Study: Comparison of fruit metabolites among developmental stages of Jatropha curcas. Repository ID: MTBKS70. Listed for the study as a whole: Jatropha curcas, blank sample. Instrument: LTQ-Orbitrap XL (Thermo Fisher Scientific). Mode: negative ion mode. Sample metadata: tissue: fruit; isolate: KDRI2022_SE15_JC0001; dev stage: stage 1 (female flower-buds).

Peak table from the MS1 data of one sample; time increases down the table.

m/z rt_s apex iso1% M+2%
643.177 1113 5.4e5 33 -
361.150 1113 3.2e5 - -
641.171 1113 3.1e5 35 -
947.244 1113 2.0e5 36 -
1073.073 1113 2.0e5 52 -
745.176 1113 1.7e5 - -
1309.090 1113 1.6e5 61 -
175.061 1115 8.7e5 - -
576.126 1115 8.2e5 95 -
955.152 1115 3.6e5 49 -
611.161 1117 9.1e5 30 7
655.150 1117 5.3e5 29 -
720.158 1117 4.7e5 57 -
793.187 1117 4.7e5 87 -
915.230 1117 2.3e5 52 -
710.234 1117 1.9e5 - -
189.067 1117 1.8e5 - -
387.224 1117 1.4e5 - -
654.186 1117 1.4e5 - -
658.188 1118 8.9e5 30 5
385.113 1118 3.4e5 17 -
693.250 1118 1.6e5 - -
1081.249 1120 7.1e5 131 -
740.276 1120 3.4e5 31 -
773.083 1120 2.5e5 44 22
422.160 1122 1.0e6 15 -
395.192 1122 9.0e5 16 -
572.072 1122 5.2e5 29 68
751.219 1122 2.7e5 41 -
415.099 1122 1.6e5 - -
751.586 1122 1.5e5 49 -
317.040 1122 1.5e5 - -
443.082 1124 5.2e5 17 -
391.124 1124 3.5e5 - -
891.198 1124 2.9e5 40 -
306.076 1124 2.4e5 - -
671.065 1124 2.3e5 38 35
867.203 1124 2.1e5 - -
293.124 1124 1.5e5 - -
757.259 1124 1.4e5 35 -
1137.090 1124 1.4e5 - -
190.051 1125 1.1e6 - -
701.212 1125 8.8e5 39 11
705.214 1125 4.8e5 32 -
455.061 1125 3.5e5 20 -
232.061 1125 2.8e5 14 -
581.129 1125 2.4e5 43 -
333.119 1125 2.3e5 - -
863.209 1125 2.0e5 60 -
797.140 1125 1.8e5 - -
449.108 1125 1.7e5 - -
172.040 1125 1.4e5 - -
593.150 1127 7.2e5 23 -
388.080 1127 6.9e5 13 28
593.129 1127 4.4e5 27 -
191.035 1127 3.7e5 - -
702.197 1127 2.5e5 - -
401.145 1127 2.0e5 - -
759.085 1127 1.9e5 62 -
573.056 1127 1.9e5 - -
389.064 1127 1.6e5 - -
292.082 1127 1.4e5 - -
639.155 1129 8.2e5 23 -
1147.074 1129 3.9e5 53 25
1225.280 1129 2.5e5 153 -
692.093 1129 2.4e5 57 -
816.518 1129 1.6e5 147 -
659.172 1129 1.6e5 - -
1165.586 1129 1.5e5 41 -
955.104 1130 1.1e6 37 11
582.038 1130 8.6e5 56 -
573.033 1130 7.0e5 62 -
477.048 1130 6.6e5 43 -
551.038 1130 3.5e5 62 -
604.113 1130 1.7e5 - -
642.182 1130 1.7e5 - -
465.020 1130 1.4e5 49 -
1471.171 1130 1.4e5 - -
565.155 1132 6.5e5 29 -
1103.083 1132 3.4e5 47 17
189.067 1132 2.0e5 - -
847.214 1132 1.6e5 - -
615.111 1134 9.3e5 29 27
928.243 1134 6.0e5 55 14
799.104 1134 5.1e5 39 58
447.150 1134 5.1e5 - -
1205.282 1134 3.7e5 54 -
642.130 1134 2.2e5 - -
1162.181 1134 1.7e5 139 -
1195.253 1134 1.5e5 31 -
743.182 1134 1.4e5 - -
405.103 1135 5.7e5 - -
718.072 1135 1.4e5 88 -
649.155 1135 1.4e5 93 -
625.140 1137 1.1e6 29 -
649.176 1137 2.6e5 26 -
1449.354 1137 2.3e5 107 45
899.281 1137 2.0e5 - -
1129.063 1137 1.9e5 - -
1159.783 1137 1.5e5 - -
1304.321 1137 1.4e5 220 -
387.165 1139 8.6e5 - -
609.218 1139 5.8e5 - -
427.181 1139 5.4e5 19 -
319.139 1139 5.2e5 16 -
245.082 1139 4.4e5 14 -
967.306 1139 2.1e5 44 -
671.255 1139 2.1e5 - -
579.115 1139 1.7e5 - -
905.190 1139 1.6e5 57 109
221.082 1139 1.5e5 - -
677.244 1140 8.6e5 32 -
615.126 1140 6.1e5 29 24
1011.255 1140 5.2e5 58 20
352.067 1140 4.3e5 19 -
928.260 1140 2.7e5 - -
379.066 1140 2.2e5 - -
1399.174 1140 1.7e5 92 -
1279.229 1140 1.5e5 116 -
1134.199 1140 1.5e5 85 -
989.161 1140 1.4e5 108 -
554.043 1142 3.6e5 97 -
865.197 1142 3.6e5 84 -
720.158 1143 1.0e6 88 -
987.094 1143 4.6e5 47 15
817.203 1143 4.3e5 38 -
657.181 1143 3.4e5 37 -
793.187 1143 3.4e5 33 -
325.092 1143 3.1e5 - -
421.164 1143 3.0e5 - -
1441.323 1143 2.9e5 97 41
815.093 1143 1.7e5 - -
969.083 1143 1.7e5 35 -
615.171 1143 1.6e5 - -
867.214 1143 1.4e5 - -
375.093 1143 1.4e5 - -
577.134 1145 8.2e5 27 -
761.184 1145 2.2e5 - -
938.226 1145 2.1e5 114 -
237.043 1145 1.9e5 - -
1161.345 1147 2.6e5 - -
1013.271 1147 1.9e5 75 -
673.180 1147 1.8e5 - -
193.050 1147 1.6e5 - -
1239.375 1148 4.2e5 68 -
481.145 1148 2.5e5 - -
533.096 1148 1.4e5 - -
1307.903 1150 9.7e5 45 -
271.061 1150 7.3e5 15 -
1220.374 1150 4.6e5 57 24
525.124 1150 4.5e5 21 -
623.197 1150 4.4e5 31 -
125.024 1150 3.5e5 - -
305.070 1150 3.4e5 - -
297.098 1150 2.7e5 - -
1091.233 1150 2.3e5 53 69
659.091 1150 2.1e5 28 -
569.150 1150 1.8e5 17 -
823.302 1152 5.1e5 48 -
1136.226 1152 3.2e5 107 -
435.117 1152 3.1e5 31 -
1407.881 1152 2.9e5 106 -
1189.313 1152 2.7e5 124 -
741.205 1152 2.5e5 - -
1354.294 1152 2.0e5 122 -
1347.304 1152 1.8e5 162 -
481.119 1152 1.8e5 38 -
918.158 1152 1.6e5 94 -
427.181 1153 2.9e5 - -
893.213 1153 2.4e5 58 -
1129.238 1153 2.1e5 120 -
595.166 1153 1.5e5 30 -
465.067 1155 9.5e5 - -
681.093 1155 4.3e5 32 -
435.113 1155 3.7e5 - -
317.040 1155 3.4e5 - -
1230.220 1155 3.1e5 - -
457.077 1155 3.1e5 28 -
482.022 1155 2.6e5 44 -
321.025 1155 2.4e5 21 -
1272.186 1155 2.1e5 - -
911.168 1155 1.9e5 91 -
698.083 1155 1.6e5 - -
1387.209 1157 9.6e5 74 29
511.145 1157 5.9e5 - -
563.139 1157 4.3e5 20 -
984.196 1157 3.4e5 48 -
1011.148 1157 3.2e5 82 -
1487.689 1157 3.1e5 51 -
855.057 1157 2.3e5 - -
1387.710 1157 2.2e5 38 -
857.054 1157 1.9e5 - -
1269.120 1158 1.0e6 148 -
1169.140 1158 8.1e5 120 -
465.139 1158 3.2e5 - -
520.108 1158 2.6e5 - -
371.098 1158 2.0e5 - -
835.083 1158 1.5e5 26 -
864.189 1160 2.7e5 127 -
951.018 1160 2.3e5 89 20
1340.228 1160 1.6e5 157 -
1434.603 1160 1.4e5 - -
987.049 1161 1.1e6 - -
387.129 1161 2.8e5 - -
933.061 1163 4.2e5 51 19
951.034 1163 3.9e5 77 23
951.007 1163 3.5e5 34 13
951.129 1163 2.4e5 52 -
951.157 1163 1.9e5 51 -
950.978 1163 1.6e5 50 -
466.027 1165 8.8e5 42 -
951.117 1165 3.2e5 39 -
950.963 1165 1.8e5 42 -
452.030 1165 1.7e5 47 -
1300.182 1165 1.6e5 62 -
951.190 1165 1.5e5 - -
585.017 1165 1.4e5 48 -
988.052 1167 5.3e5 59 26
325.092 1167 3.5e5 16 -
1125.626 1167 1.7e5 119 -
1435.106 1168 3.2e5 143 -
1125.696 1168 2.1e5 - -
649.155 1168 2.1e5 - -
937.218 1168 1.5e5 118 -
959.070 1170 8.4e5 92 -
363.165 1170 4.0e5 - -
389.181 1170 2.2e5 - -
497.093 1170 2.0e5 - -
483.077 1170 1.8e5 - -
585.217 1170 1.8e5 - -
405.103 1171 4.9e5 12 -
572.032 1171 2.3e5 - -
467.035 1173 5.7e5 46 -
469.264 1173 5.3e5 16 -
474.025 1173 3.7e5 38 -
949.057 1173 3.6e5 48 -
1145.070 1173 2.9e5 59 -
1480.129 1173 1.8e5 - -
1008.220 1173 1.8e5 122 -
664.028 1173 1.5e5 69 -
1118.099 1175 7.5e5 111 -
1109.059 1175 4.1e5 - -
967.569 1175 2.9e5 25 -
129.056 1175 2.6e5 - -
1011.254 1175 2.5e5 58 -
1427.147 1175 2.0e5 127 -
1060.175 1175 1.9e5 127 -
720.158 1175 1.8e5 103 -
561.033 1176 1.8e5 62 -
1348.132 1176 1.8e5 121 -
1009.224 1176 1.5e5 - -
463.051 1178 3.3e5 23 -
671.064 1178 3.2e5 33 30
371.098 1178 1.6e5 - -
1047.086 1178 1.5e5 91 -
1204.707 1178 1.4e5 - -
1040.091 1179 3.8e5 - -
1145.115 1179 2.6e5 46 15
672.158 1179 2.4e5 97 -
557.023 1179 1.8e5 - -
355.103 1179 1.5e5 - -
649.657 1179 1.4e5 44 -
1039.589 1181 6.2e5 21 -
543.184 1181 4.1e5 34 -
440.928 1181 3.6e5 19 47
169.014 1181 2.3e5 - -
438.931 1181 2.1e5 - -
497.259 1181 1.4e5 - -
385.113 1183 7.9e5 16 -
1127.606 1183 6.7e5 31 -
697.211 1183 5.8e5 33 -
427.181 1183 3.8e5 23 -
317.040 1183 3.7e5 27 -
866.200 1183 3.4e5 28 -
547.238 1183 1.8e5 - -
369.130 1183 1.7e5 - -
323.124 1183 1.5e5 - -
1145.685 1183 1.4e5 - -
661.049 1184 5.9e5 68 -
568.071 1184 5.7e5 21 56
349.105 1184 3.0e5 - -
1178.429 1184 2.6e5 53 -
487.181 1184 2.6e5 - -
379.160 1184 2.1e5 - -
335.134 1184 2.0e5 - -
652.043 1184 1.9e5 100 -
525.124 1184 1.9e5 - -
573.033 1184 1.8e5 56 -
479.119 1184 1.6e5 - -
684.052 1184 1.6e5 - -
405.212 1184 1.5e5 - -
937.217 1184 1.5e5 - -
1216.098 1184 1.4e5 95 -
497.093 1184 1.4e5 - -
505.098 1186 7.0e5 22 -
435.129 1186 3.7e5 23 -
1147.072 1186 2.4e5 51 -
793.186 1186 2.0e5 90 -
557.140 1186 1.8e5 - -
875.119 1188 1.9e5 - -
839.188 1189 8.5e5 44 -
1311.309 1189 5.4e5 - -
1101.068 1189 5.3e5 50 -
691.127 1189 4.5e5 30 25
1004.259 1189 3.1e5 45 -
999.276 1189 2.2e5 41 -
983.099 1189 2.1e5 60 -
493.098 1189 1.7e5 - -
1456.370 1191 1.8e5 - -
159.066 1191 1.8e5 - -
133.014 1191 1.6e5 - -
1127.698 1191 1.6e5 82 -
563.112 1191 1.4e5 - -
532.139 1192 8.6e5 24 -
747.177 1192 6.0e5 40 -
402.999 1192 5.4e5 15 75
1173.290 1192 3.5e5 - -
912.249 1192 2.7e5 56 -
140.011 1192 2.5e5 - -
183.033 1192 2.3e5 - -
168.006 1192 2.2e5 - -
1321.251 1192 2.1e5 129 -
219.006 1192 1.8e5 - -
1163.262 1192 1.8e5 56 -
1476.395 1192 1.8e5 69 -
1130.191 1194 4.4e5 95 -
1412.263 1194 2.3e5 157 -
1039.179 1194 2.3e5 94 -
1283.111 1194 2.3e5 62 35
124.017 1194 2.1e5 - -
139.004 1194 1.6e5 - -
1352.846 1194 1.5e5 - -
1287.339 1196 5.0e5 83 32
641.052 1196 3.1e5 73 -
633.145 1196 1.4e5 - -
1157.297 1196 1.4e5 72 -
325.093 1197 5.9e5 10 -
787.099 1197 4.1e5 - -
1167.282 1197 2.7e5 75 -
534.212 1197 1.7e5 - -
928.144 1197 1.5e5 - -
1210.717 1197 1.4e5 - -
1119.079 1198 8.6e5 54 20
593.150 1198 6.0e5 28 -
329.066 1198 4.0e5 - -
899.224 1198 3.1e5 55 19
315.072 1198 2.7e5 - -
557.038 1198 2.3e5 48 -
1053.250 1198 2.0e5 - -
387.166 1198 1.4e5 - -
865.197 1200 6.7e5 - -
559.036 1200 3.4e5 53 -
1203.304 1200 2.1e5 83 -
639.111 1200 1.9e5 - -
337.150 1200 1.9e5 - -
911.203 1200 1.8e5 45 -
167.035 1200 1.7e5 - -
853.218 1200 1.6e5 - -
495.114 1202 4.4e5 - -
1089.271 1202 2.9e5 53 -
675.132 1202 2.5e5 - -
485.085 1202 2.4e5 29 29
1279.319 1202 1.9e5 - -
823.192 1202 1.7e5 - -
603.117 1202 1.6e5 - -
669.077 1202 1.6e5 39 -
886.125 1202 1.4e5 87 -
335.077 1203 1.2e6 16 -
289.071 1203 1.2e6 13 -
798.217 1203 3.0e5 31 -
1265.303 1203 2.7e5 - -
1001.110 1203 2.6e5 58 -
879.117 1203 2.6e5 101 -
475.145 1203 2.5e5 - -
988.265 1203 2.3e5 35 -
638.046 1203 1.8e5 62 -
575.210 1203 1.7e5 - -
1075.255 1203 1.6e5 63 -
929.235 1203 1.5e5 - -
576.126 1205 4.8e5 73 -
661.117 1205 2.9e5 - -
797.112 1205 2.8e5 73 -
788.105 1205 2.3e5 47 -
974.249 1205 1.8e5 56 -
638.180 1205 1.6e5 - -
958.127 1205 1.5e5 127 -
355.103 1205 1.4e5 - -
433.207 1205 1.4e5 - -
1153.259 1207 3.7e5 64 25
1163.068 1207 2.9e5 55 -
379.160 1207 2.3e5 - -
1130.099 1207 1.6e5 71 -
1067.084 1207 1.4e5 - -
668.057 1207 1.4e5 89 -
466.027 1208 1.0e6 48 -
987.094 1208 4.8e5 49 12
425.072 1208 3.7e5 - -
864.189 1208 2.9e5 71 -
385.114 1208 2.0e5 - -
1005.060 1208 1.9e5 46 29
